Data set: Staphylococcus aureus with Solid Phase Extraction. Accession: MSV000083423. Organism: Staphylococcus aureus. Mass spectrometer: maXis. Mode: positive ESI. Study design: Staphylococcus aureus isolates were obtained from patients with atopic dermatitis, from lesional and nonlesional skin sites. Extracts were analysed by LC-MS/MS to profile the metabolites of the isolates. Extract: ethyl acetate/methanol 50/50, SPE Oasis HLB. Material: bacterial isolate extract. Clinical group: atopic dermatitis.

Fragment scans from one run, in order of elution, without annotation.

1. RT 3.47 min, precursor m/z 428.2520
pic 120.079 / 470
pic 165.961 / 250
pic 169.132 / 245
pic 199.115 / 245
pic 199.150 / 255
pic 221.222 / 240
pic 259.158 / 240
pic 263.139 / 646
pic 264.128 / 260
pic 268.151 / 245
pic 298.180 / 401
pic 299.121 / 245
pic 303.190 / 392
pic 349.248 / 240
pic 360.189 / 999
pic 361.202 / 367
pic 362.198 / 519
pic 397.243 / 514

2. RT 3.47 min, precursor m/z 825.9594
pic 243.893 / 49
pic 247.888 / 57
pic 263.901 / 77
pic 308.891 / 61
pic 311.881 / 53
pic 319.930 / 76
pic 337.069 / 53
pic 337.189 / 52
pic 337.906 / 53
pic 460.170 / 54
pic 470.912 / 49
pic 471.925 / 52
pic 479.955 / 61
pic 577.971 / 58
pic 581.927 / 54
pic 582.889 / 58
pic 626.562 / 77
pic 825.966 / 999

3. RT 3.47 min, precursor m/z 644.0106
pic 116.067 / 215
pic 147.063 / 203
pic 166.088 / 203
pic 191.101 / 260
pic 200.071 / 313
pic 201.123 / 244
pic 213.122 / 313
pic 223.892 / 187
pic 230.116 / 187
pic 244.167 / 179
pic 261.162 / 296
pic 266.218 / 292
pic 274.054 / 187
pic 359.217 / 191
pic 380.128 / 231
pic 428.271 / 179
pic 472.238 / 260
pic 644.012 / 999

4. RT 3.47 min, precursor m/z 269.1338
pic 109.067 / 84
pic 123.113 / 158
pic 138.086 / 97
pic 204.936 / 65
pic 221.204 / 53
pic 251.192 / 133
pic 269.136 / 999

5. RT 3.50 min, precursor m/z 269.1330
pic 191.062 / 45
pic 225.073 / 135
pic 245.038 / 117
pic 269.135 / 999

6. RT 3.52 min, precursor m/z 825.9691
pic 156.076 / 458
pic 201.133 / 534
pic 244.134 / 519
pic 245.126 / 877
pic 247.859 / 427
pic 247.939 / 557
pic 263.901 / 999
pic 274.088 / 755
pic 303.144 / 526
pic 360.181 / 633
pic 363.123 / 450
pic 366.175 / 610
pic 434.782 / 488
pic 581.935 / 854
pic 724.378 / 435
pic 822.417 / 526
pic 823.462 / 710
pic 824.453 / 488

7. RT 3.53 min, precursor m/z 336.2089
pic 86.095 / 318
pic 98.058 / 60
pic 120.079 / 664
pic 121.080 / 83
pic 126.050 / 65
pic 132.102 / 999
pic 133.103 / 122
pic 167.112 / 70
pic 169.132 / 93
pic 171.149 / 343
pic 195.113 / 178
pic 199.141 / 437
pic 217.135 / 144
pic 245.128 / 59
pic 279.167 / 137
pic 280.168 / 50
pic 296.194 / 298
pic 314.182 / 117

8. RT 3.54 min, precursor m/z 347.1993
pic 138.055 / 66
pic 143.152 / 77
pic 171.124 / 72
pic 171.148 / 999
pic 172.114 / 85
pic 172.145 / 115
pic 189.070 / 151
pic 195.110 / 78
pic 198.046 / 89
pic 199.144 / 300
pic 235.103 / 158
pic 237.121 / 97
pic 245.123 / 124
pic 285.127 / 122
pic 295.103 / 62
pic 327.136 / 74
pic 336.159 / 140
pic 345.153 / 66

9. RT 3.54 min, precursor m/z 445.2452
pic 136.075 / 417
pic 183.147 / 135
pic 217.137 / 530
pic 220.119 / 131
pic 229.154 / 999
pic 230.133 / 138
pic 230.159 / 210
pic 235.142 / 979
pic 236.143 / 232
pic 245.116 / 275
pic 245.139 / 178
pic 263.137 / 591
pic 264.142 / 133
pic 287.177 / 129
pic 318.152 / 144
pic 383.230 / 857
pic 384.230 / 153
pic 445.252 / 149

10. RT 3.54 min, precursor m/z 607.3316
pic 171.094 / 61
pic 183.153 / 100
pic 199.143 / 56
pic 213.117 / 65
pic 213.156 / 61
pic 217.128 / 74
pic 229.121 / 67
pic 230.114 / 999
pic 231.116 / 62
pic 245.127 / 139
pic 252.138 / 77
pic 312.129 / 63
pic 337.216 / 117
pic 365.227 / 93
pic 366.213 / 72
pic 376.237 / 84
pic 399.199 / 60
pic 596.342 / 69

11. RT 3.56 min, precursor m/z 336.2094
pic 86.096 / 329
pic 98.058 / 71
pic 120.079 / 731
pic 121.082 / 94
pic 126.052 / 125
pic 132.102 / 999
pic 133.106 / 104
pic 167.120 / 180
pic 171.150 / 572
pic 172.158 / 86
pic 195.111 / 246
pic 199.142 / 552
pic 217.135 / 165
pic 245.124 / 153
pic 279.170 / 257
pic 296.196 / 151
pic 314.183 / 125
pic 315.187 / 73

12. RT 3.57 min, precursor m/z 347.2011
pic 84.080 / 136
pic 150.050 / 98
pic 167.070 / 136
pic 171.148 / 961
pic 172.161 / 128
pic 199.141 / 999
pic 200.053 / 73
pic 235.103 / 161
pic 236.126 / 121
pic 258.117 / 90
pic 263.063 / 92
pic 279.167 / 98
pic 295.088 / 115
pic 303.184 / 96
pic 329.193 / 84
pic 334.167 / 75
pic 336.159 / 138
pic 347.205 / 247

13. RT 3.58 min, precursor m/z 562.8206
pic 118.085 / 172
pic 171.147 / 242
pic 195.115 / 88
pic 199.108 / 137
pic 199.142 / 486
pic 217.133 / 128
pic 227.103 / 322
pic 229.116 / 107
pic 245.123 / 163
pic 326.166 / 83
pic 342.182 / 146
pic 344.180 / 999
pic 345.183 / 196
pic 428.271 / 60
pic 455.267 / 192
pic 456.270 / 63
pic 472.240 / 137
pic 472.289 / 81

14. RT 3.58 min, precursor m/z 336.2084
pic 86.094 / 533
pic 120.080 / 999
pic 126.056 / 129
pic 132.099 / 785
pic 143.153 / 110
pic 167.121 / 112
pic 169.131 / 123
pic 171.148 / 560
pic 172.149 / 96
pic 183.135 / 157
pic 195.113 / 221
pic 197.132 / 123
pic 199.146 / 405
pic 202.103 / 104
pic 212.131 / 114
pic 217.133 / 272
pic 279.168 / 165
pic 314.196 / 260

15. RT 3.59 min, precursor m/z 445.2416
pic 120.044 / 201
pic 127.085 / 220
pic 133.968 / 201
pic 136.077 / 409
pic 183.133 / 262
pic 202.089 / 297
pic 217.129 / 455
pic 229.157 / 432
pic 230.139 / 259
pic 235.142 / 999
pic 245.119 / 259
pic 262.152 / 281
pic 263.142 / 633
pic 286.172 / 285
pic 369.192 / 197
pic 383.237 / 494
pic 402.223 / 193
pic 445.237 / 239

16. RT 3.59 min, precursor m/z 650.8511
pic 115.083 / 98
pic 133.061 / 137
pic 173.129 / 300
pic 201.128 / 256
pic 230.112 / 999
pic 231.117 / 178
pic 246.131 / 120
pic 300.192 / 359
pic 301.111 / 88
pic 301.167 / 90
pic 301.194 / 87
pic 311.165 / 92
pic 326.208 / 84
pic 337.220 / 228
pic 365.222 / 89
pic 463.256 / 237
pic 531.329 / 95
pic 594.321 / 187

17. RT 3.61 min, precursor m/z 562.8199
pic 118.088 / 383
pic 171.143 / 634
pic 183.108 / 205
pic 199.107 / 377
pic 199.140 / 257
pic 208.110 / 235
pic 227.079 / 250
pic 227.099 / 628
pic 229.150 / 202
pic 230.115 / 386
pic 245.079 / 190
pic 246.116 / 250
pic 261.162 / 269
pic 342.186 / 278
pic 344.175 / 999
pic 345.183 / 426
pic 358.203 / 308
pic 455.266 / 513

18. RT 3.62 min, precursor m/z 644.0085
pic 183.150 / 880
pic 213.084 / 225
pic 245.120 / 289
pic 284.111 / 289
pic 284.125 / 297
pic 285.098 / 327
pic 295.209 / 242
pic 318.939 / 221
pic 337.112 / 238
pic 342.237 / 880
pic 343.251 / 344
pic 399.206 / 404
pic 405.235 / 221
pic 434.130 / 293
pic 483.278 / 230
pic 512.291 / 421
pic 641.323 / 230
pic 644.017 / 999

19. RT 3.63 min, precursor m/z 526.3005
pic 158.082 / 84
pic 169.076 / 71
pic 171.100 / 138
pic 185.088 / 111
pic 199.083 / 102
pic 213.120 / 74
pic 215.141 / 175
pic 227.149 / 164
pic 230.114 / 69
pic 235.100 / 85
pic 263.095 / 73
pic 268.122 / 68
pic 284.178 / 79
pic 312.168 / 214
pic 395.226 / 266
pic 413.217 / 92
pic 414.185 / 65
pic 526.296 / 999

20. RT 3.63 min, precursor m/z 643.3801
pic 86.096 / 102
pic 127.082 / 121
pic 173.127 / 172
pic 183.145 / 700
pic 197.143 / 107
pic 211.145 / 530
pic 245.119 / 288
pic 284.093 / 111
pic 302.154 / 270
pic 342.181 / 114
pic 342.239 / 673
pic 343.239 / 193
pic 381.261 / 102
pic 399.199 / 111
pic 484.290 / 193
pic 512.298 / 97
pic 624.294 / 98
pic 643.377 / 999

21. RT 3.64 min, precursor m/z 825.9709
pic 199.102 / 67
pic 246.134 / 66
pic 295.883 / 67
pic 309.287 / 89
pic 315.898 / 77
pic 337.902 / 67
pic 337.946 / 80
pic 340.913 / 70
pic 355.918 / 114
pic 357.902 / 228
pic 449.895 / 106
pic 460.146 / 66
pic 527.185 / 70
pic 578.768 / 74
pic 695.955 / 71
pic 709.342 / 72
pic 824.436 / 70
pic 825.963 / 999

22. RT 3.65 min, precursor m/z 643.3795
pic 183.150 / 670
pic 184.152 / 239
pic 195.156 / 345
pic 227.110 / 251
pic 244.125 / 157
pic 245.177 / 239
pic 246.119 / 212
pic 303.134 / 192
pic 325.233 / 219
pic 342.176 / 247
pic 342.236 / 815
pic 343.239 / 176
pic 372.211 / 231
pic 388.967 / 176
pic 478.313 / 192
pic 613.349 / 227
pic 625.339 / 180
pic 643.385 / 999

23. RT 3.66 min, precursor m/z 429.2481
pic 116.070 / 382
pic 132.098 / 230
pic 154.068 / 214
pic 158.088 / 230
pic 171.108 / 222
pic 176.088 / 238
pic 185.078 / 259
pic 195.102 / 210
pic 200.145 / 271
pic 207.093 / 238
pic 227.159 / 259
pic 279.016 / 251
pic 297.107 / 267
pic 298.183 / 345
pic 299.176 / 201
pic 316.162 / 296
pic 331.220 / 222
pic 429.249 / 999

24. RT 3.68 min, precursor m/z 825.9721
pic 184.111 / 482
pic 229.026 / 302
pic 231.125 / 308
pic 244.875 / 308
pic 283.133 / 290
pic 284.137 / 383
pic 313.188 / 279
pic 335.895 / 296
pic 353.177 / 383
pic 359.894 / 279
pic 453.955 / 285
pic 469.922 / 273
pic 512.289 / 348
pic 561.949 / 372
pic 581.929 / 377
pic 693.950 / 999
pic 765.383 / 308
pic 766.367 / 279

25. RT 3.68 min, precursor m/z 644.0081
pic 173.130 / 187
pic 190.047 / 174
pic 247.939 / 199
pic 267.050 / 149
pic 291.014 / 125
pic 313.141 / 140
pic 323.086 / 109
pic 338.168 / 140
pic 344.181 / 140
pic 397.190 / 252
pic 466.104 / 128
pic 489.214 / 187
pic 492.347 / 190
pic 512.269 / 115
pic 603.281 / 177
pic 614.278 / 109
pic 629.260 / 128
pic 644.009 / 999

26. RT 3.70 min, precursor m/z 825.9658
pic 167.112 / 82
pic 215.147 / 81
pic 217.126 / 98
pic 245.890 / 122
pic 291.126 / 119
pic 292.929 / 73
pic 337.903 / 117
pic 451.893 / 73
pic 469.917 / 94
pic 473.158 / 78
pic 534.229 / 75
pic 544.263 / 76
pic 563.943 / 76
pic 579.937 / 116
pic 611.914 / 91
pic 626.290 / 83
pic 693.937 / 127
pic 825.971 / 999

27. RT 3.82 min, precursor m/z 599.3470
pic 132.103 / 38
pic 197.129 / 107
pic 217.132 / 103
pic 230.113 / 162
pic 281.163 / 43
pic 314.186 / 34
pic 331.158 / 80
pic 342.180 / 46
pic 360.186 / 38
pic 376.222 / 121
pic 410.210 / 40
pic 430.245 / 55
pic 473.275 / 999
pic 474.232 / 57
pic 474.279 / 345
pic 475.277 / 77
pic 572.339 / 43
pic 573.342 / 44

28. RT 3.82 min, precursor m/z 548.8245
pic 169.127 / 171
pic 185.094 / 239
pic 197.130 / 454
pic 202.115 / 145
pic 296.183 / 163
pic 299.184 / 139
pic 310.141 / 151
pic 319.932 / 185
pic 339.144 / 167
pic 360.193 / 157
pic 361.192 / 177
pic 371.238 / 137
pic 376.220 / 171
pic 421.999 / 137
pic 459.150 / 133
pic 473.270 / 999
pic 474.271 / 406
pic 475.293 / 139

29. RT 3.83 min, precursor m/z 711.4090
pic 197.081 / 230
pic 227.113 / 123
pic 228.106 / 137
pic 229.122 / 174
pic 240.118 / 168
pic 247.139 / 145
pic 252.138 / 168
pic 298.178 / 518
pic 332.133 / 271
pic 344.179 / 999
pic 345.184 / 252
pic 346.197 / 204
pic 397.244 / 123
pic 398.242 / 238
pic 472.231 / 157
pic 496.315 / 506
pic 583.252 / 151
pic 647.357 / 148

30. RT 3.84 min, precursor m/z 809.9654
pic 213.126 / 24
pic 228.126 / 44
pic 263.138 / 351
pic 264.134 / 55
pic 280.201 / 25
pic 285.149 / 28
pic 308.200 / 33
pic 360.189 / 999
pic 361.193 / 313
pic 362.182 / 36
pic 362.207 / 41
pic 365.218 / 31
pic 409.229 / 29
pic 409.256 / 26
pic 422.241 / 25
pic 459.261 / 67
pic 460.258 / 67
pic 639.352 / 38

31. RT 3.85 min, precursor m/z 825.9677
pic 205.108 / 118
pic 237.920 / 114
pic 245.887 / 185
pic 263.897 / 114
pic 294.161 / 118
pic 303.972 / 183
pic 315.899 / 112
pic 363.969 / 142
pic 449.918 / 133
pic 469.889 / 114
pic 472.908 / 148
pic 561.931 / 148
pic 579.909 / 125
pic 583.934 / 127
pic 606.272 / 135
pic 693.951 / 271
pic 694.885 / 135
pic 825.966 / 999

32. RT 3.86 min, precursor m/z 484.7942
pic 86.096 / 323
pic 132.100 / 999
pic 169.132 / 124
pic 171.113 / 112
pic 197.124 / 98
pic 279.162 / 212
pic 280.170 / 128
pic 296.199 / 143
pic 298.176 / 246
pic 342.179 / 150
pic 345.717 / 203
pic 376.231 / 151
pic 397.245 / 458
pic 398.238 / 140
pic 468.319 / 85
pic 473.235 / 86
pic 473.274 / 432
pic 474.277 / 129

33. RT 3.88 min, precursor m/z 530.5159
pic 116.072 / 67
pic 158.058 / 70
pic 227.114 / 477
pic 228.122 / 84
pic 229.119 / 77
pic 229.148 / 67
pic 244.164 / 73
pic 255.112 / 999
pic 256.121 / 95
pic 283.106 / 663
pic 284.110 / 90
pic 380.156 / 316
pic 381.157 / 93
pic 465.275 / 61
pic 493.247 / 80
pic 511.253 / 254
pic 512.257 / 74
pic 513.262 / 65

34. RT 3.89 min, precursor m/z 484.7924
pic 87.100 / 159
pic 116.063 / 151
pic 132.100 / 999
pic 169.127 / 236
pic 195.112 / 148
pic 279.170 / 151
pic 296.201 / 170
pic 297.189 / 260
pic 301.160 / 164
pic 342.147 / 180
pic 345.730 / 164
pic 352.215 / 156
pic 397.248 / 313
pic 398.242 / 180
pic 413.242 / 148
pic 429.184 / 188
pic 441.237 / 183
pic 473.276 / 164

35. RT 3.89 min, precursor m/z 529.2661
pic 116.067 / 114
pic 155.074 / 101
pic 227.115 / 755
pic 228.117 / 176
pic 229.152 / 227
pic 230.153 / 108
pic 245.112 / 143
pic 255.110 / 999
pic 256.106 / 127
pic 283.071 / 145
pic 283.108 / 702
pic 284.105 / 178
pic 380.161 / 420
pic 381.163 / 174
pic 465.243 / 101
pic 466.246 / 99
pic 511.264 / 202
pic 512.252 / 117

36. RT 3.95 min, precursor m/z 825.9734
pic 99.047 / 101
pic 213.077 / 108
pic 235.147 / 77
pic 245.896 / 211
pic 258.956 / 81
pic 262.126 / 95
pic 272.923 / 102
pic 275.105 / 89
pic 306.150 / 116
pic 340.160 / 87
pic 426.213 / 98
pic 447.920 / 83
pic 504.321 / 96
pic 539.960 / 78
pic 561.940 / 89
pic 583.333 / 84
pic 711.957 / 83
pic 825.962 / 999

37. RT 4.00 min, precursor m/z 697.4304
pic 155.114 / 149
pic 195.107 / 157
pic 217.135 / 118
pic 228.139 / 167
pic 245.119 / 161
pic 279.135 / 133
pic 299.188 / 112
pic 312.184 / 120
pic 322.174 / 106
pic 342.163 / 112
pic 378.238 / 112
pic 411.235 / 145
pic 431.208 / 104
pic 473.202 / 108
pic 473.276 / 999
pic 474.282 / 188
pic 541.292 / 130
pic 603.172 / 128

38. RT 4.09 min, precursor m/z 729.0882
pic 228.134 / 410
pic 245.128 / 424
pic 296.115 / 247
pic 296.158 / 188
pic 297.170 / 194
pic 308.191 / 306
pic 312.195 / 202
pic 336.227 / 244
pic 340.160 / 210
pic 344.180 / 999
pic 409.227 / 230
pic 411.230 / 194
pic 455.260 / 289
pic 472.296 / 241
pic 473.275 / 309
pic 519.292 / 205
pic 583.324 / 289
pic 584.323 / 233

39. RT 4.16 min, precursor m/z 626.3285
pic 111.041 / 233
pic 160.046 / 449
pic 183.147 / 246
pic 188.042 / 216
pic 211.143 / 907
pic 229.917 / 246
pic 243.930 / 282
pic 259.069 / 220
pic 273.137 / 594
pic 289.904 / 211
pic 290.924 / 233
pic 326.205 / 440
pic 367.157 / 224
pic 398.180 / 282
pic 399.195 / 233
pic 511.265 / 489
pic 512.264 / 480
pic 623.029 / 999

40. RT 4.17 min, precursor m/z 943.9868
pic 246.090 / 71
pic 268.170 / 65
pic 271.125 / 63
pic 310.102 / 65
pic 360.193 / 116
pic 407.800 / 79
pic 462.242 / 59
pic 473.271 / 84
pic 496.310 / 76
pic 505.756 / 70
pic 555.329 / 74
pic 576.193 / 119
pic 585.321 / 82
pic 757.366 / 65
pic 838.048 / 71
pic 875.466 / 73
pic 941.892 / 67
pic 943.992 / 999

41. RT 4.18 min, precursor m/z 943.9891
pic 140.954 / 122
pic 141.053 / 146
pic 173.081 / 100
pic 220.104 / 102
pic 226.119 / 100
pic 227.099 / 114
pic 246.113 / 92
pic 355.193 / 76
pic 475.284 / 126
pic 604.783 / 78
pic 605.841 / 96
pic 641.074 / 102
pic 704.795 / 80
pic 733.165 / 90
pic 748.262 / 100
pic 807.424 / 120
pic 814.458 / 88
pic 944.002 / 999

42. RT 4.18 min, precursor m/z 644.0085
pic 157.077 / 182
pic 164.920 / 136
pic 166.052 / 208
pic 205.106 / 92
pic 229.036 / 124
pic 278.119 / 104
pic 288.939 / 139
pic 344.146 / 208
pic 360.161 / 139
pic 365.203 / 141
pic 381.227 / 136
pic 413.159 / 127
pic 417.109 / 115
pic 434.110 / 133
pic 489.295 / 141
pic 504.974 / 84
pic 529.296 / 66
pic 644.003 / 999

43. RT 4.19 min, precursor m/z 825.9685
pic 199.054 / 108
pic 208.045 / 144
pic 209.097 / 110
pic 218.089 / 97
pic 243.907 / 95
pic 245.129 / 123
pic 274.091 / 106
pic 281.838 / 104
pic 283.169 / 114
pic 359.917 / 182
pic 435.966 / 82
pic 451.907 / 108
pic 473.282 / 82
pic 529.087 / 180
pic 581.916 / 198
pic 789.982 / 106
pic 805.957 / 99
pic 825.969 / 999

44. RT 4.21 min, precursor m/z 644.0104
pic 155.070 / 216
pic 163.067 / 180
pic 173.072 / 145
pic 198.025 / 261
pic 211.046 / 64
pic 245.097 / 174
pic 313.055 / 274
pic 473.275 / 132
pic 474.274 / 219
pic 478.880 / 93
pic 541.991 / 168
pic 580.984 / 100
pic 582.435 / 42
pic 584.313 / 58
pic 641.095 / 197
pic 644.008 / 999

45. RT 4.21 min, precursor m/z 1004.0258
pic 156.071 / 97
pic 169.021 / 110
pic 229.205 / 131
pic 230.849 / 124
pic 255.112 / 90
pic 381.222 / 143
pic 468.194 / 83
pic 510.998 / 120
pic 527.265 / 115
pic 528.295 / 122
pic 532.288 / 106
pic 683.400 / 83
pic 878.200 / 97
pic 920.450 / 85
pic 943.988 / 999
pic 944.070 / 122
pic 945.013 / 97
pic 1000.459 / 83

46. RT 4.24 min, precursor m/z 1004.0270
pic 229.160 / 180
pic 250.130 / 195
pic 261.067 / 119
pic 286.818 / 87
pic 291.077 / 102
pic 303.067 / 124
pic 345.159 / 89
pic 417.174 / 106
pic 428.795 / 95
pic 439.142 / 115
pic 610.798 / 111
pic 695.419 / 95
pic 842.984 / 184
pic 884.132 / 111
pic 943.994 / 999
pic 944.965 / 108
pic 987.985 / 95
pic 1001.044 / 102

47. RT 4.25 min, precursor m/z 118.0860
pic 115.004 / 192
pic 118.086 / 999

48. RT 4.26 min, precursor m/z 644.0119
pic 116.075 / 205
pic 136.079 / 83
pic 187.073 / 179
pic 213.112 / 271
pic 230.150 / 109
pic 241.144 / 50
pic 318.141 / 159
pic 324.978 / 89
pic 368.153 / 142
pic 380.210 / 103
pic 382.128 / 159
pic 511.200 / 69
pic 532.997 / 112
pic 625.073 / 119
pic 641.130 / 40
pic 644.008 / 999

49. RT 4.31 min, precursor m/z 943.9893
pic 206.114 / 141
pic 239.088 / 74
pic 344.170 / 86
pic 392.894 / 107
pic 414.261 / 120
pic 416.125 / 65
pic 431.960 / 90
pic 437.198 / 103
pic 465.969 / 84
pic 490.011 / 101
pic 572.305 / 114
pic 620.298 / 80
pic 676.325 / 101
pic 741.362 / 86
pic 836.038 / 67
pic 839.040 / 80
pic 899.784 / 76
pic 944.001 / 999

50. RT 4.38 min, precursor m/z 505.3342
pic 302.925 / 106
pic 314.239 / 34
pic 329.219 / 81
pic 355.194 / 88
pic 413.202 / 115
pic 440.017 / 64
pic 458.957 / 72
pic 482.012 / 54
pic 485.007 / 57
pic 505.334 / 999

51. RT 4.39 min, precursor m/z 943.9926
pic 141.052 / 83
pic 194.120 / 114
pic 199.103 / 75
pic 245.088 / 104
pic 251.103 / 81
pic 286.900 / 44
pic 420.138 / 59
pic 431.008 / 53
pic 450.169 / 33
pic 473.257 / 44
pic 497.271 / 53
pic 657.256 / 44
pic 660.147 / 48
pic 660.312 / 39
pic 675.385 / 41
pic 741.971 / 73
pic 893.781 / 75
pic 944.003 / 999

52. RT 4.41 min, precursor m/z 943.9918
pic 231.160 / 61
pic 233.122 / 98
pic 237.041 / 59
pic 324.150 / 76
pic 325.240 / 94
pic 339.217 / 67
pic 390.186 / 96
pic 431.734 / 59
pic 467.311 / 72
pic 522.976 / 59
pic 618.142 / 80
pic 684.892 / 61
pic 725.855 / 69
pic 729.004 / 106
pic 828.969 / 65
pic 849.063 / 72
pic 941.894 / 63
pic 943.991 / 999

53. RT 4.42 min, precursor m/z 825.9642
pic 155.066 / 84
pic 158.890 / 55
pic 165.914 / 62
pic 175.990 / 67
pic 243.894 / 84
pic 245.891 / 99
pic 299.925 / 53
pic 320.939 / 52
pic 332.215 / 53
pic 337.896 / 69
pic 355.186 / 51
pic 449.908 / 54
pic 465.914 / 76
pic 581.940 / 63
pic 677.971 / 59
pic 693.948 / 71
pic 756.743 / 58
pic 825.964 / 999

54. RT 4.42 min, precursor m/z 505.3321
pic 293.211 / 52
pic 304.009 / 38
pic 406.842 / 43
pic 439.849 / 19
pic 505.331 / 999

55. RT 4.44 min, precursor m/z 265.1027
pic 114.098 / 183
pic 222.937 / 80
pic 227.145 / 181
pic 249.199 / 114
pic 265.103 / 999

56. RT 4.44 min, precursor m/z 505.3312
pic 141.063 / 119
pic 184.986 / 85
pic 195.877 / 98
pic 339.886 / 129
pic 362.994 / 93
pic 465.243 / 70
pic 481.024 / 126
pic 505.327 / 999

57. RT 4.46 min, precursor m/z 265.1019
pic 92.054 / 91
pic 149.129 / 88
pic 194.096 / 110
pic 207.094 / 79
pic 241.097 / 17
pic 243.031 / 62
pic 249.212 / 86
pic 265.103 / 999

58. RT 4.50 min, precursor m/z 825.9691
pic 191.093 / 79
pic 245.891 / 99
pic 263.905 / 102
pic 319.207 / 79
pic 319.941 / 79
pic 321.166 / 80
pic 325.896 / 82
pic 358.900 / 131
pic 359.907 / 92
pic 393.180 / 89
pic 418.124 / 97
pic 581.885 / 77
pic 581.924 / 82
pic 651.005 / 95
pic 663.111 / 85
pic 674.965 / 76
pic 693.914 / 77
pic 825.964 / 999

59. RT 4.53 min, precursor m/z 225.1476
pic 114.953 / 138
pic 149.137 / 161
pic 203.766 / 37
pic 207.172 / 151
pic 218.957 / 104
pic 225.150 / 999

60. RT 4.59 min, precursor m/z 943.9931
pic 147.060 / 66
pic 215.171 / 64
pic 235.089 / 64
pic 325.197 / 67
pic 421.171 / 52
pic 457.378 / 64
pic 459.004 / 39
pic 461.190 / 43
pic 590.713 / 48
pic 605.442 / 38
pic 615.370 / 72
pic 657.953 / 43
pic 677.953 / 70
pic 848.505 / 136
pic 877.379 / 59
pic 930.691 / 46
pic 940.499 / 52
pic 943.986 / 999

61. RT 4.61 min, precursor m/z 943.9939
pic 189.168 / 112
pic 205.109 / 72
pic 221.011 / 65
pic 339.078 / 66
pic 341.095 / 63
pic 413.281 / 52
pic 439.360 / 45
pic 440.365 / 95
pic 456.151 / 77
pic 493.021 / 54
pic 505.397 / 66
pic 506.283 / 74
pic 595.121 / 75
pic 810.385 / 78
pic 845.045 / 57
pic 904.833 / 68
pic 921.848 / 61
pic 943.985 / 999

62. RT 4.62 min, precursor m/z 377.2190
pic 248.137 / 35
pic 317.198 / 117
pic 331.823 / 61
pic 331.991 / 93
pic 332.058 / 35
pic 343.202 / 61
pic 351.052 / 34
pic 355.199 / 83
pic 359.020 / 75
pic 377.223 / 999

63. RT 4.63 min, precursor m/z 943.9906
pic 187.098 / 63
pic 247.907 / 130
pic 263.061 / 100
pic 331.150 / 117
pic 375.161 / 84
pic 393.208 / 78
pic 459.726 / 65
pic 469.232 / 96
pic 521.239 / 90
pic 541.214 / 77
pic 603.020 / 75
pic 692.876 / 77
pic 702.117 / 50
pic 750.854 / 84
pic 850.978 / 59
pic 871.273 / 67
pic 903.363 / 77
pic 943.998 / 999

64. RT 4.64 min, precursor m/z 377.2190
pic 167.187 / 39
pic 314.196 / 91
pic 331.208 / 205
pic 332.228 / 55
pic 355.183 / 77
pic 355.229 / 118
pic 359.008 / 49
pic 360.230 / 91
pic 375.198 / 49
pic 377.219 / 999

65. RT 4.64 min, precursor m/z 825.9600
pic 183.153 / 78
pic 290.893 / 64
pic 324.938 / 78
pic 339.908 / 64
pic 380.904 / 70
pic 411.943 / 61
pic 449.932 / 71
pic 469.897 / 61
pic 472.907 / 83
pic 544.855 / 88
pic 561.946 / 70
pic 573.328 / 65
pic 581.927 / 81
pic 583.949 / 75
pic 677.895 / 74
pic 693.886 / 61
pic 822.010 / 130
pic 825.964 / 999

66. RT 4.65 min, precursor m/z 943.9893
pic 217.086 / 118
pic 285.096 / 65
pic 314.946 / 97
pic 319.156 / 84
pic 385.184 / 93
pic 402.990 / 51
pic 453.291 / 70
pic 533.208 / 84
pic 535.098 / 78
pic 542.020 / 78
pic 548.120 / 59
pic 551.845 / 74
pic 709.314 / 55
pic 803.354 / 95
pic 810.711 / 57
pic 882.181 / 84
pic 940.996 / 95
pic 943.984 / 999

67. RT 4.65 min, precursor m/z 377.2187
pic 121.052 / 91
pic 141.129 / 109
pic 242.135 / 73
pic 312.910 / 109
pic 318.049 / 72
pic 323.199 / 61
pic 337.183 / 90
pic 339.179 / 100
pic 366.940 / 127
pic 375.180 / 102
pic 377.217 / 999

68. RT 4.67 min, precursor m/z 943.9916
pic 106.966 / 86
pic 155.044 / 131
pic 155.073 / 82
pic 287.057 / 58
pic 297.032 / 58
pic 319.198 / 100
pic 366.932 / 77
pic 405.197 / 117
pic 630.304 / 60
pic 727.324 / 68
pic 731.132 / 54
pic 776.869 / 75
pic 789.007 / 70
pic 903.275 / 105
pic 910.916 / 63
pic 921.041 / 102
pic 927.765 / 61
pic 943.985 / 999

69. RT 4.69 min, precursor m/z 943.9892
pic 173.086 / 192
pic 177.158 / 144
pic 207.172 / 184
pic 217.198 / 320
pic 233.192 / 153
pic 235.037 / 173
pic 366.977 / 181
pic 372.826 / 161
pic 384.328 / 147
pic 403.168 / 147
pic 405.349 / 156
pic 423.360 / 662
pic 441.367 / 852
pic 442.370 / 275
pic 473.266 / 170
pic 599.375 / 221
pic 609.232 / 147
pic 943.982 / 999

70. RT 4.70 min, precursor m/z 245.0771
pic 209.165 / 225
pic 245.076 / 999

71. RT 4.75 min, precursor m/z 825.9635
pic 243.900 / 114
pic 245.882 / 165
pic 261.911 / 163
pic 266.884 / 108
pic 281.913 / 142
pic 319.146 / 170
pic 342.918 / 134
pic 343.947 / 114
pic 348.963 / 121
pic 469.919 / 194
pic 471.916 / 126
pic 565.973 / 126
pic 569.232 / 124
pic 581.922 / 126
pic 602.928 / 150
pic 693.932 / 142
pic 766.456 / 126
pic 825.966 / 999

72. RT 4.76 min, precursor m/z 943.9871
pic 155.075 / 41
pic 323.067 / 63
pic 381.686 / 61
pic 440.225 / 43
pic 470.095 / 70
pic 495.941 / 54
pic 559.292 / 52
pic 568.103 / 65
pic 573.073 / 43
pic 604.363 / 40
pic 709.179 / 66
pic 743.220 / 46
pic 802.605 / 50
pic 818.660 / 59
pic 896.787 / 36
pic 913.845 / 72
pic 921.986 / 36
pic 943.997 / 999

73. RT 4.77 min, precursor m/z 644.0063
pic 137.060 / 158
pic 279.111 / 149
pic 293.023 / 75
pic 375.193 / 149
pic 412.015 / 119
pic 475.974 / 72
pic 528.982 / 111
pic 570.115 / 50
pic 580.918 / 155
pic 644.007 / 999

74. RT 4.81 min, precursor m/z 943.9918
pic 214.117 / 35
pic 215.115 / 87
pic 314.206 / 92
pic 381.979 / 90
pic 431.106 / 82
pic 490.867 / 92
pic 495.256 / 62
pic 660.940 / 96
pic 665.415 / 78
pic 773.307 / 64
pic 826.023 / 27
pic 877.939 / 30
pic 901.997 / 94
pic 906.230 / 99
pic 943.995 / 999
